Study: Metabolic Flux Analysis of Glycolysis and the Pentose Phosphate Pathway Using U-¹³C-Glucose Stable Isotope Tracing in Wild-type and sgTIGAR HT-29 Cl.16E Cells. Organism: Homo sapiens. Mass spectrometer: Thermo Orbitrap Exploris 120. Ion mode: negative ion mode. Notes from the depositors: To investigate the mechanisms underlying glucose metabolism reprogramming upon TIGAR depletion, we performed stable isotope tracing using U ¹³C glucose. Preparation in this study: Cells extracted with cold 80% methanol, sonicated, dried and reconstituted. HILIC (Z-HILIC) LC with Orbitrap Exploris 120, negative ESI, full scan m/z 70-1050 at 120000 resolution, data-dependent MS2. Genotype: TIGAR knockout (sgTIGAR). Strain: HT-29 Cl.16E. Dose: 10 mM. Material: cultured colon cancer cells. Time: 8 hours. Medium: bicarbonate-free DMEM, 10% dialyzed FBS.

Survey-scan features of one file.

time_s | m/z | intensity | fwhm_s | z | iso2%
171 | 201.0710 | 4.4e5 | 3 | - | -
171 | 115.0207 | 4.3e5 | 3 | - | -
171 | 195.0663 | 3.6e5 | 2 | - | -
171 | 244.0997 | 2.9e5 | 3 | - | -
171 | 250.0237 | 2.8e5 | 5 | - | -
171 | 544.1735 | 2.5e5 | 2 | - | -
171 | 134.0472 | 2.2e5 | 28 | - | -
171 | 206.0548 | 2.2e5 | 4 | - | -
171 | 459.1961 | 1.3e6 | 2 | 1 | -
171 | 276.0620 | 7.7e5 | 3 | - | -
171 | 91.0505 | 6.2e5 | 5 | - | -
171 | 168.9894 | 5.5e5 | 7 | - | -
171 | 176.9726 | 3.8e5 | 5 | - | -
171 | 87.0088 | 2.9e5 | 4 | - | -
171 | 445.1408 | 2.3e5 | 3 | - | -
171 | 517.1545 | 1.8e5 | 2 | - | -
171 | 117.0345 | 1.8e5 | 5 | - | -
171 | 173.9626 | 1.8e5 | 6 | - | -
171 | 246.9781 | 5.0e5 | 5 | - | -
171 | 227.0324 | 4.4e5 | 4 | - | -
171 | 240.0854 | 2.7e5 | 2 | - | -
171 | 448.1508 | 2.4e5 | 2 | - | -
171 | 331.1204 | 2.1e5 | 3 | - | -
171 | 322.0884 | 1.8e5 | 4 | - | -
172 | 174.0375 | 8.2e5 | 6 | - | -
172 | 135.0678 | 4.6e5 | 5 | - | -
172 | 171.0275 | 3.8e5 | 5 | - | -
172 | 286.1038 | 2.1e5 | 2 | - | -
172 | 174.0250 | 2.3e5 | 7 | - | -
173 | 112.0517 | 4.3e5 | 17 | - | -
173 | 119.9470 | 3.6e5 | 10 | - | -
173 | 280.0837 | 2.3e5 | 7 | - | -
173 | 177.0121 | 6.5e5 | 3 | - | -
173 | 130.0510 | 2.5e5 | 5 | - | -
173 | 171.0275 | 3.6e5 | 4 | - | -
174 | 174.0376 | 6.5e5 | 5 | - | -
174 | 143.9914 | 3.4e5 | 2 | - | -
175 | 179.0561 | 3.7e5 | 4 | - | -
176 | 116.9725 | 2.6e5 | 3 | - | -
176 | 179.0561 | 4.5e5 | 1 | - | -
177 | 73.0295 | 2.5e5 | 4 | - | -
177 | 217.0030 | 1.1e6 | 10 | - | -
177 | 221.0529 | 4.2e5 | 5 | - | -
177 | 103.0401 | 2.6e5 | 3 | - | -
177 | 215.0328 | 5.4e5 | 6 | - | -
177 | 179.0561 | 4.7e5 | 1 | 1 | -
177 | 116.9286 | 4.2e5 | 1 | - | -
177 | 119.9470 | 3.9e5 | 2 | - | -
177 | 185.0762 | 2.7e5 | 6 | - | -
178 | 130.0874 | 1.3e6 | 20 | - | -
178 | 373.1254 | 2.3e5 | 4 | - | -
178 | 217.0298 | 2.0e5 | 5 | - | -
178 | 367.1053 | 1.8e5 | 4 | 1 | -
179 | 126.9051 | 1.9e5 | 6 | - | -
179 | 217.0030 | 1.1e6 | 4 | - | -
180 | 119.9470 | 4.0e5 | 3 | - | -
180 | 116.9725 | 3.0e5 | 4 | - | -
180 | 209.1547 | 1.8e5 | 6 | - | -
180 | 223.0200 | 2.9e5 | 26 | - | -
182 | 143.9915 | 5.7e5 | 7 | - | -
182 | 203.0230 | 1.9e5 | 11 | - | -
182 | 128.0353 | 2.3e5 | 10 | - | -
182 | 305.0231 | 4.6e5 | 19 | - | -
182 | 116.9725 | 3.2e5 | 3 | - | -
182 | 387.0261 | 3.0e5 | 10 | - | -
183 | 198.0748 | 6.5e5 | 1 | - | -
183 | 119.9470 | 4.1e5 | 3 | - | -
184 | 198.0748 | 1.6e6 | 1 | - | -
184 | 116.9725 | 2.8e5 | 5 | - | -
184 | 158.9391 | 2.3e5 | 6 | - | -
185 | 201.0493 | 5.6e5 | 5 | - | -
185 | 116.9285 | 4.9e5 | 2 | - | -
185 | 160.0615 | 2.5e5 | 3 | 1 | -
185 | 74.0248 | 2.4e5 | 6 | - | -
185 | 444.0840 | 3.0e5 | 6 | 1 | -
185 | 258.0833 | 2.9e5 | 5 | 1 | 18
185 | 117.0751 | 1.4e6 | 2 | 1 | -
185 | 255.1327 | 9.4e5 | 4 | 1 | -
185 | 362.0809 | 3.3e5 | 6 | - | -
185 | 139.9846 | 2.9e5 | 2 | - | -
185 | 174.0303 | 2.7e5 | 5 | - | -
186 | 209.1547 | 4.0e5 | 7 | - | -
186 | 274.0609 | 2.3e5 | 5 | 1 | -
186 | 280.0779 | 2.2e5 | 5 | - | -
186 | 128.0354 | 2.5e5 | 16 | - | -
187 | 119.9470 | 4.1e5 | 4 | - | -
189 | 134.8947 | 3.8e5 | 2 | - | -
189 | 116.9725 | 3.3e5 | 1 | - | -
189 | 116.9286 | 4.6e5 | 6 | - | -
189 | 121.9441 | 1.8e5 | 21 | - | -
190 | 85.0043 | 3.1e5 | 7 | - | -
191 | 91.0586 | 1.2e6 | 2 | - | -
191 | 90.0552 | 1.1e6 | 2 | - | -
191 | 89.0519 | 7.1e5 | 2 | - | -
191 | 87.0451 | 4.1e5 | 2 | - | -
191 | 194.9058 | 2.3e5 | 15 | - | -
191 | 134.8947 | 4.4e5 | 3 | - | -
191 | 135.0484 | 3.1e5 | 2 | 1 | -
191 | 88.0485 | 2.4e5 | 1 | - | -
192 | 168.9894 | 4.9e5 | 19 | - | -
192 | 117.0751 | 2.1e5 | 7 | - | -
192 | 119.9470 | 5.7e5 | 6 | - | -
192 | 116.9725 | 3.6e5 | 4 | - | -
192 | 196.0591 | 3.4e5 | 1 | - | -
193 | 198.0658 | 2.6e5 | 1 | - | -
193 | 119.9470 | 3.7e5 | 2 | - | -
194 | 168.9894 | 4.2e5 | 6 | - | -
195 | 198.0658 | 4.0e5 | 1 | - | -
195 | 116.9286 | 4.8e5 | 2 | - | -
195 | 199.0336 | 3.1e5 | 5 | - | -
195 | 253.1080 | 1.8e5 | 4 | - | -
196 | 198.0658 | 4.7e5 | 3 | - | -
196 | 200.0725 | 2.4e5 | 2 | - | -
196 | 442.0683 | 1.8e5 | 6 | - | -
196 | 115.0594 | 1.3e6 | 4 | 1 | -
196 | 196.0591 | 1.2e6 | 5 | 1 | -
196 | 116.9286 | 5.1e5 | 2 | - | -
196 | 112.0517 | 3.3e5 | 3 | - | -
196 | 209.1547 | 3.3e5 | 6 | 1 | -
196 | 360.0652 | 2.4e5 | 6 | - | -
196 | 251.1013 | 2.3e5 | 4 | 1 | -
196 | 119.9470 | 3.6e5 | 2 | - | -
196 | 116.9725 | 3.0e5 | 3 | - | -
196 | 256.0677 | 2.5e5 | 5 | 1 | 17
196 | 199.0692 | 1.9e5 | 4 | - | -
198 | 119.0729 | 1.2e6 | 2 | - | -
198 | 92.0345 | 1.5e6 | 4 | - | -
198 | 143.9915 | 4.3e5 | 6 | - | -
198 | 180.0666 | 8.9e5 | 1 | - | -
198 | 121.0295 | 2.4e5 | 2 | - | -
199 | 165.0193 | 2.5e5 | 4 | - | -
199 | 89.0244 | 9.5e5 | 1 | - | -
199 | 189.0405 | 3.2e5 | 3 | 1 | -
199 | 121.0295 | 2.9e5 | 3 | 1 | -
200 | 350.1188 | 2.4e5 | 4 | - | -
200 | 116.9286 | 5.4e5 | 2 | - | -
201 | 130.0874 | 9.4e5 | 9 | - | -
201 | 487.1074 | 3.6e5 | 4 | 1 | -
201 | 300.0256 | 2.9e5 | 5 | 1 | -
201 | 284.0516 | 1.0e6 | 5 | 1 | -
201 | 322.0783 | 1.8e5 | 4 | - | -
201 | 146.0459 | 1.1e6 | 2 | - | -
201 | 119.0503 | 7.7e5 | 2 | 1 | -
201 | 93.0346 | 5.1e5 | 3 | - | -
201 | 608.1604 | 5.1e5 | 3 | 1 | -
201 | 427.0863 | 4.1e5 | 4 | 1 | -
201 | 586.1783 | 3.8e5 | 2 | - | -
201 | 194.9058 | 3.2e5 | 5 | - | -
201 | 203.0866 | 2.6e5 | 4 | - | -
201 | 349.1017 | 2.6e5 | 2 | 1 | -
201 | 624.1345 | 2.0e5 | 2 | 1 | -
202 | 262.0697 | 1.8e6 | 4 | 1 | -
202 | 405.1044 | 1.7e6 | 3 | 1 | 3
202 | 202.0485 | 1.6e6 | 4 | - | -
202 | 238.0252 | 9.6e5 | 4 | 1 | 40
202 | 231.0235 | 8.7e5 | 3 | 1 | -
202 | 399.0963 | 8.1e5 | 2 | 1 | 6
202 | 116.9286 | 6.9e5 | 3 | - | -
202 | 421.0783 | 6.2e5 | 3 | 1 | 13
202 | 218.0225 | 3.3e5 | 4 | 1 | 12
202 | 468.1000 | 3.2e5 | 2 | 1 | -
202 | 441.0811 | 3.0e5 | 3 | 1 | 36
202 | 509.0894 | 1.8e5 | 4 | 1 | -
202 | 690.1642 | 1.8e5 | 3 | 1 | -
202 | 89.0244 | 1.1e6 | 2 | - | -
202 | 307.1122 | 6.4e5 | 6 | 1 | 6
202 | 102.0197 | 5.5e5 | 3 | - | -
202 | 112.0517 | 3.7e5 | 11 | - | -
202 | 229.1346 | 3.0e5 | 6 | 1 | -
202 | 203.0231 | 2.5e5 | 15 | - | -
202 | 443.0601 | 2.4e5 | 4 | - | -
202 | 569.1106 | 2.3e5 | 4 | - | -
202 | 92.0345 | 1.5e6 | 3 | - | -
202 | 85.0043 | 3.6e5 | 10 | - | -
202 | 362.1457 | 2.6e5 | 2 | 1 | -
202 | 371.1366 | 2.5e5 | 2 | 1 | -
203 | 163.0402 | 1.4e6 | 3 | 1 | -
203 | 181.0718 | 8.9e5 | 2 | 1 | -
203 | 187.0918 | 2.5e5 | 2 | - | -
203 | 260.0071 | 1.8e5 | 6 | - | -
203 | 366.0546 | 5.7e5 | 6 | 1 | -
203 | 119.9470 | 3.7e5 | 6 | - | -
203 | 448.0578 | 3.6e5 | 6 | 1 | -
203 | 375.1411 | 2.4e5 | 2 | - | -
203 | 530.0609 | 2.0e5 | 6 | 1 | -
204 | 116.0628 | 4.3e5 | 1 | - | -
204 | 387.0261 | 2.1e5 | 3 | 1 | -
204 | 201.0255 | 1.6e6 | 14 | 1 | -
204 | 143.9915 | 3.6e5 | 2 | - | -
204 | 223.0200 | 2.3e5 | 3 | - | -
205 | 305.0231 | 3.1e5 | 3 | 1 | -
205 | 85.0043 | 2.8e5 | 4 | - | -
205 | 94.9250 | 4.4e5 | 1 | - | -
205 | 116.9725 | 3.8e5 | 2 | - | -
206 | 119.9470 | 1.1e6 | 2 | - | -
206 | 121.9441 | 3.8e5 | 2 | - | -
206 | 194.9059 | 4.3e5 | 1 | - | -
206 | 255.8221 | 4.2e5 | 1 | - | -
206 | 116.0628 | 4.0e5 | 3 | - | -
206 | 219.8454 | 3.9e5 | 1 | - | -
206 | 257.8191 | 3.5e5 | 1 | - | -
206 | 221.8424 | 2.2e5 | 1 | - | -
206 | 295.8199 | 1.8e5 | 1 | - | -
206 | 199.8050 | 1.8e6 | 2 | - | -
206 | 135.8948 | 1.2e6 | 1 | - | -
206 | 167.8343 | 1.1e6 | 1 | - | -
206 | 116.9286 | 6.9e5 | 5 | - | -
206 | 201.8020 | 4.1e5 | 2 | - | -
206 | 190.8593 | 2.4e5 | 1 | - | -
206 | 308.9375 | 2.1e5 | 1 | - | -
206 | 177.9031 | 2.0e5 | 1 | - | -
206 | 155.9111 | 1.3e6 | 2 | - | -
206 | 153.8686 | 1.3e6 | 2 | - | -
206 | 155.8656 | 8.1e5 | 2 | - | -
206 | 174.8395 | 2.3e5 | 1 | - | -
206 | 328.7567 | 2.3e5 | 2 | - | -
207 | 170.8333 | 9.5e5 | 2 | - | -
207 | 217.0484 | 7.6e5 | 2 | - | -
207 | 208.8453 | 5.1e5 | 2 | - | -
207 | 219.0456 | 4.0e5 | 2 | - | -
207 | 442.6769 | 3.3e5 | 1 | - | -
207 | 560.5909 | 2.7e5 | 2 | - | -
207 | 134.0472 | 2.7e5 | 15 | - | -
207 | 286.7720 | 2.2e5 | 2 | - | -
207 | 504.6296 | 2.2e5 | 2 | - | -
207 | 174.8291 | 2.2e5 | 2 | - | -
207 | 500.6353 | 2.1e5 | 2 | - | -
207 | 562.5882 | 2.0e5 | 2 | - | -
207 | 78.9189 | 1.8e5 | 2 | - | -
207 | 558.5941 | 1.8e5 | 2 | - | -
207 | 185.0762 | 1.4e6 | 2 | - | -
207 | 270.7980 | 1.2e6 | 2 | - | -
207 | 132.9002 | 9.1e5 | 2 | - | -
207 | 172.8301 | 4.3e5 | 2 | - | -
207 | 272.7951 | 3.9e5 | 2 | - | -
207 | 326.7596 | 3.6e5 | 2 | - | -
207 | 133.0143 | 3.6e5 | 1 | - | -
207 | 444.6738 | 3.1e5 | 2 | - | -
207 | 502.6325 | 3.0e5 | 2 | - | -
207 | 211.0726 | 3.0e5 | 2 | - | -
207 | 576.5652 | 2.9e5 | 2 | - | -
207 | 810.3970 | 2.7e5 | 2 | - | -
207 | 275.9866 | 2.6e5 | 1 | - | -
207 | 158.8467 | 2.6e5 | 2 | - | -
207 | 578.5622 | 2.4e5 | 2 | - | -
207 | 223.0423 | 2.3e5 | 1 | - | -
207 | 516.6094 | 2.3e5 | 2 | - | -
207 | 458.6510 | 2.2e5 | 2 | - | -
207 | 826.3703 | 2.2e5 | 1 | - | -
207 | 154.8808 | 2.1e5 | 2 | - | -
207 | 149.0551 | 2.1e5 | 2 | - | -
207 | 812.3938 | 2.1e5 | 2 | - | -
207 | 808.3991 | 2.0e5 | 2 | - | -
207 | 574.5681 | 2.0e5 | 2 | - | -
207 | 138.8901 | 1.9e5 | 2 | - | -
207 | 580.5591 | 1.9e5 | 2 | - | -
207 | 90.0188 | 1.9e5 | 2 | - | -
207 | 446.6709 | 1.8e5 | 1 | - | -
207 | 268.8010 | 1.8e6 | 2 | - | -
207 | 222.0466 | 1.5e6 | 2 | - | -
207 | 74.0239 | 1.3e6 | 2 | - | -
207 | 266.8039 | 1.2e6 | 2 | - | -
207 | 210.8423 | 8.5e5 | 2 | - | -
207 | 105.0379 | 7.3e5 | 2 | - | -
207 | 123.0484 | 6.4e5 | 2 | - | -
207 | 89.0429 | 5.7e5 | 2 | - | -
207 | 152.8837 | 5.6e5 | 2 | - | -
207 | 150.8867 | 5.5e5 | 2 | - | -
207 | 348.9329 | 4.7e5 | 1 | - | -
207 | 263.1263 | 4.0e5 | 1 | - | -
207 | 212.8394 | 3.8e5 | 2 | - | -
207 | 273.9894 | 3.3e5 | 2 | - | -
207 | 520.6038 | 3.0e5 | 1 | - | -
207 | 154.0624 | 2.7e5 | 2 | - | -
207 | 198.8090 | 2.2e5 | 2 | - | -
207 | 247.0493 | 2.0e5 | 1 | - | -
207 | 161.8424 | 1.8e5 | 2 | - | -
207 | 126.9050 | 1.8e5 | 2 | - | -
207 | 236.7994 | 1.8e5 | 1 | - | -
207 | 282.7779 | 1.8e5 | 2 | - | -
208 | 202.0788 | 1.8e6 | 6 | 1 | -
208 | 166.8366 | 1.5e6 | 1 | - | -
208 | 168.8320 | 1.1e6 | 1 | - | -
208 | 203.0866 | 1.1e6 | 2 | - | -
208 | 157.9082 | 1.0e6 | 3 | 1 | 24
208 | 118.0412 | 8.3e5 | 2 | - | -
208 | 96.9221 | 8.0e5 | 2 | - | -
208 | 285.0015 | 6.9e5 | 1 | - | -
208 | 283.0808 | 5.6e5 | 2 | - | -
208 | 167.0657 | 5.6e5 | 2 | - | -
208 | 194.9058 | 5.1e5 | 1 | - | -
208 | 257.8192 | 4.3e5 | 1 | - | -
208 | 200.8062 | 4.3e5 | 2 | - | -
208 | 146.8668 | 3.9e5 | 2 | - | -
208 | 247.1041 | 3.7e5 | 2 | - | -
208 | 284.7750 | 3.5e5 | 2 | - | -
208 | 144.8697 | 3.5e5 | 2 | - | -
208 | 345.9328 | 3.5e5 | 1 | - | -
208 | 346.9318 | 3.3e5 | 1 | - | -
208 | 342.9339 | 3.1e5 | 1 | - | -
208 | 148.8638 | 2.5e5 | 1 | - | -
208 | 222.0595 | 2.5e5 | 2 | - | -
208 | 156.9120 | 2.3e5 | 3 | - | -
208 | 178.8588 | 2.3e5 | 4 | - | -
208 | 154.9338 | 2.2e5 | 3 | - | -
208 | 309.9412 | 2.0e5 | 1 | - | -
208 | 344.9318 | 1.9e5 | 3 | - | -
208 | 170.8294 | 1.9e5 | 1 | - | -
208 | 108.9020 | 1.8e5 | 2 | - | -
208 | 285.0779 | 1.8e5 | 2 | - | -
208 | 373.1254 | 1.9e6 | 1 | 1 | -
208 | 378.1421 | 1.3e6 | 1 | - | -
208 | 164.8379 | 1.2e6 | 2 | - | -
208 | 288.0536 | 8.3e5 | 1 | - | -
208 | 324.0303 | 7.0e5 | 1 | - | -
208 | 483.1192 | 6.8e5 | 1 | - | -
208 | 271.0394 | 6.5e5 | 1 | - | -
208 | 372.1290 | 6.1e5 | 1 | - | -
208 | 201.0710 | 4.7e5 | 2 | 1 | 27
208 | 225.0542 | 4.5e5 | 3 | - | -
208 | 377.1458 | 3.9e5 | 1 | - | -
208 | 299.0303 | 3.7e5 | 1 | - | -
208 | 381.1498 | 3.6e5 | 2 | - | -
208 | 283.0298 | 3.1e5 | 2 | - | -
208 | 245.0432 | 3.0e5 | 1 | - | -
208 | 193.0265 | 2.8e5 | 1 | - | -
208 | 290.0497 | 2.8e5 | 1 | - | -
208 | 191.0197 | 2.8e5 | 1 | - | -
208 | 80.9652 | 2.6e5 | 1 | - | -
208 | 227.0221 | 2.2e5 | 2 | - | -
208 | 319.0066 | 2.2e5 | 1 | - | -
208 | 306.0768 | 2.1e5 | 1 | - | -
208 | 837.3398 | 3.3e5 | 1 | - | -
208 | 120.0316 | 2.6e5 | 29 | - | -
209 | 142.9729 | 3.4e5 | 9 | - | -
209 | 136.8621 | 1.8e5 | 8 | - | -
210 | 89.0244 | 1.4e6 | 5 | - | -
210 | 195.9761 | 2.6e5 | 8 | - | -
210 | 193.9790 | 2.0e5 | 4 | - | -
210 | 838.5056 | 1.8e5 | 3 | - | -
210 | 84.0455 | 3.7e5 | 4 | - | -
211 | 88.0404 | 4.4e5 | 3 | - | -
211 | 140.9759 | 3.7e5 | 9 | - | -
211 | 838.6713 | 2.6e5 | 5 | - | -
211 | 836.0092 | 2.5e5 | 5 | 1 | -
211 | 694.6668 | 2.1e5 | 4 | - | -
211 | 839.3378 | 1.9e5 | 3 | - | -
211 | 132.8678 | 1.7e6 | 3 | - | -
211 | 82.9541 | 1.3e6 | 2 | - | -
211 | 944.0119 | 2.5e5 | 4 | - | -
211 | 837.5056 | 2.2e5 | 3 | - | -
211 | 82.0298 | 2.0e5 | 3 | - | -
211 | 875.3380 | 1.9e5 | 1 | - | -
211 | 134.8661 | 6.0e5 | 6 | - | -
211 | 132.0487 | 3.7e5 | 4 | - | -
211 | 221.9581 | 2.2e5 | 4 | - | -
211 | 223.9552 | 1.8e5 | 4 | - | -
212 | 82.9541 | 1.3e6 | 1 | - | -
212 | 99.9258 | 9.0e5 | 6 | - | -
212 | 178.8587 | 2.4e5 | 1 | - | -
212 | 112.9856 | 6.7e5 | 11 | - | -
212 | 136.8633 | 5.5e5 | 6 | - | -
212 | 117.0194 | 5.1e5 | 7 | 1 | -
212 | 126.0310 | 3.3e5 | 8 | - | -
212 | 132.8679 | 1.8e6 | 5 | - | -
212 | 74.0247 | 4.5e5 | 3 | - | -
213 | 162.8391 | 1.7e6 | 1 | - | -
213 | 88.0404 | 6.4e5 | 8 | - | -
213 | 120.0315 | 2.2e5 | 4 | - | -
213 | 82.9541 | 1.4e6 | 1 | - | -
213 | 872.0096 | 2.1e5 | 2 | - | -
213 | 134.8649 | 1.0e6 | 6 | - | -
213 | 100.0404 | 2.8e5 | 7 | - | -
213 | 72.9431 | 1.8e5 | 9 | - | -
213 | 148.0526 | 1.1e6 | 1 | - | -
213 | 102.0197 | 2.5e5 | 5 | - | -
213 | 193.9791 | 2.2e5 | 4 | - | -
214 | 78.9590 | 6.5e5 | 4 | - | -
214 | 220.0931 | 5.9e5 | 3 | - | -
214 | 162.8391 | 1.7e6 | 1 | - | -
214 | 198.9543 | 7.3e5 | 5 | - | -
214 | 112.9225 | 5.4e5 | 3 | - | -
214 | 80.9652 | 4.6e5 | 3 | - | -
214 | 151.0626 | 4.4e5 | 1 | - | -
214 | 118.9926 | 3.0e5 | 14 | - | -
214 | 73.0295 | 2.6e5 | 16 | - | -
214 | 87.9726 | 1.9e5 | 9 | - | -
214 | 145.0619 | 3.2e5 | 6 | - | -
215 | 167.8344 | 1.5e6 | 4 | - | -
215 | 276.9316 | 6.9e5 | 4 | - | -
215 | 258.9210 | 2.6e5 | 4 | - | -
215 | 197.9579 | 1.9e5 | 4 | - | -
215 | 154.9474 | 1.8e5 | 6 | - | -
215 | 82.9541 | 1.5e6 | 2 | - | -
215 | 135.8948 | 1.1e6 | 4 | - | -
215 | 98.0247 | 4.6e5 | 6 | - | -
215 | 177.8599 | 3.9e5 | 6 | - | -
215 | 100.0314 | 3.9e5 | 1 | - | -
215 | 211.0726 | 3.4e5 | 8 | - | -
215 | 142.0510 | 3.3e5 | 10 | - | -
